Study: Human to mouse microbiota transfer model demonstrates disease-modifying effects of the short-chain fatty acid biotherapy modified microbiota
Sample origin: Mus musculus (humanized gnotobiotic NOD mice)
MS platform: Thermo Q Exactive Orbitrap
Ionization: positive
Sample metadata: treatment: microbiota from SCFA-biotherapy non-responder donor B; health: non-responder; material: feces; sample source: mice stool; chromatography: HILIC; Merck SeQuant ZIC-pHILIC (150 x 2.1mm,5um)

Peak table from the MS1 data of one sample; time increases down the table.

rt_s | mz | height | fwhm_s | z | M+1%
258 | 409.221 | 1.1e6 | 35 | - | -
258 | 339.193 | 1.0e6 | 27 | - | -
259 | 256.264 | 2.0e6 | 63 | - | -
259 | 432.281 | 1.5e6 | 14 | - | -
259 | 280.174 | 1.4e6 | 33 | - | -
259 | 525.271 | 1.1e6 | 18 | - | -
260 | 330.240 | 3.6e6 | 27 | - | -
260 | 321.243 | 2.0e6 | 77 | - | -
261 | 427.265 | 1.4e6 | 32 | - | -
261 | 503.288 | 1.4e6 | 13 | - | -
261 | 414.196 | 1.3e6 | 23 | - | -
261 | 430.280 | 1.3e6 | 31 | - | -
261 | 379.245 | 1.0e6 | 14 | - | -
261 | 289.253 | 1.0e6 | 58 | - | -
262 | 341.269 | 2.2e6 | 52 | - | -
262 | 360.214 | 1.5e6 | 16 | - | -
262 | 413.175 | 1.2e6 | 32 | - | -
262 | 442.204 | 1.2e6 | 37 | - | -
262 | 338.208 | 9.9e5 | 43 | - | -
263 | 423.363 | 1.8e6 | 84 | - | -
263 | 466.323 | 1.6e6 | 52 | - | -
263 | 359.279 | 1.6e6 | 57 | - | -
263 | 410.292 | 1.5e6 | 35 | - | -
263 | 494.353 | 1.2e6 | 32 | - | -
263 | 495.330 | 1.1e6 | 24 | - | -
264 | 376.225 | 2.3e6 | 38 | - | -
264 | 471.347 | 2.2e6 | 40 | - | -
264 | 313.177 | 1.8e6 | 42 | - | -
265 | 458.372 | 2.1e6 | 36 | - | -
265 | 487.342 | 1.7e6 | 59 | - | -
265 | 413.275 | 1.2e6 | 31 | - | -
266 | 457.335 | 3.1e6 | 26 | - | -
266 | 458.345 | 1.2e6 | 31 | - | -
267 | 324.217 | 1.6e6 | 23 | - | -
268 | 603.304 | 2.1e6 | 50 | - | -
268 | 680.519 | 2.0e6 | 73 | - | -
268 | 628.404 | 1.9e6 | 30 | - | -
268 | 357.206 | 1.5e6 | 44 | - | -
268 | 285.182 | 1.4e6 | 22 | - | -
268 | 387.259 | 1.0e6 | 33 | - | -
268 | 471.282 | 2.8e6 | 20 | 1 | 29
268 | 361.295 | 1.7e6 | 30 | - | -
268 | 350.208 | 1.4e6 | 45 | - | -
268 | 407.204 | 1.1e6 | 13 | - | -
269 | 417.203 | 1.3e6 | 53 | - | -
269 | 394.228 | 1.3e6 | 62 | - | -
270 | 457.368 | 5.2e6 | 48 | - | -
270 | 519.282 | 1.4e6 | 41 | - | -
270 | 445.300 | 1.3e6 | 22 | - | -
270 | 172.134 | 1.1e6 | 32 | - | -
271 | 342.240 | 2.1e6 | 21 | - | -
271 | 492.235 | 2.1e6 | 42 | - | -
271 | 473.363 | 1.9e6 | 42 | - | -
271 | 344.228 | 1.4e6 | 15 | - | -
271 | 425.308 | 1.4e6 | 44 | - | -
271 | 368.218 | 1.1e6 | 21 | - | -
272 | 595.341 | 2.7e6 | 26 | - | -
272 | 191.085 | 1.7e6 | 13 | - | -
272 | 503.336 | 1.1e6 | 20 | - | -
272 | 431.219 | 1.0e6 | 14 | - | -
273 | 321.148 | 3.6e6 | 15 | - | -
273 | 534.332 | 1.9e6 | 34 | - | -
273 | 375.274 | 1.6e6 | 47 | - | -
273 | 375.216 | 1.6e6 | 51 | - | -
273 | 553.295 | 1.5e6 | 32 | - | -
273 | 379.306 | 1.2e6 | 24 | - | -
274 | 428.266 | 3.7e6 | 42 | 1 | 33
274 | 437.302 | 1.5e6 | 23 | - | -
274 | 943.526 | 1.4e6 | 19 | 1 | 66
274 | 386.253 | 1.3e6 | 24 | - | -
275 | 518.351 | 1.9e6 | 37 | - | -
275 | 265.098 | 1.3e6 | 17 | - | -
275 | 412.333 | 1.2e6 | 12 | - | -
275 | 364.139 | 1.1e6 | 11 | - | -
275 | 350.124 | 1.1e6 | 11 | - | -
276 | 300.202 | 4.9e6 | 10 | - | -
276 | 477.272 | 2.0e6 | 19 | - | -
276 | 114.092 | 1.9e6 | 6 | - | -
276 | 377.290 | 1.8e6 | 14 | - | -
276 | 407.280 | 1.6e6 | 42 | - | -
276 | 622.316 | 1.5e6 | 39 | - | -
276 | 371.242 | 1.1e6 | 39 | - | -
277 | 424.307 | 5.0e6 | 43 | - | -
277 | 374.246 | 2.6e6 | 9 | - | -
277 | 442.282 | 2.3e6 | 37 | - | -
277 | 416.247 | 1.3e6 | 37 | - | -
277 | 274.275 | 1.1e6 | 25 | - | -
277 | 416.171 | 1.0e6 | 7 | - | -
277 | 401.208 | 9.9e5 | 15 | - | -
277 | 306.134 | 3.3e6 | 18 | - | -
277 | 444.296 | 2.5e6 | 22 | - | -
277 | 255.087 | 1.7e6 | 9 | - | -
277 | 620.341 | 1.4e6 | 15 | - | -
278 | 430.317 | 4.2e6 | 13 | 1 | 38
278 | 400.139 | 1.6e6 | 7 | - | -
278 | 338.124 | 1.1e6 | 8 | - | -
278 | 257.176 | 1.0e6 | 32 | - | -
279 | 450.177 | 2.3e6 | 11 | 1 | 36
279 | 336.144 | 1.1e6 | 7 | - | -
279 | 362.124 | 1.1e6 | 18 | - | -
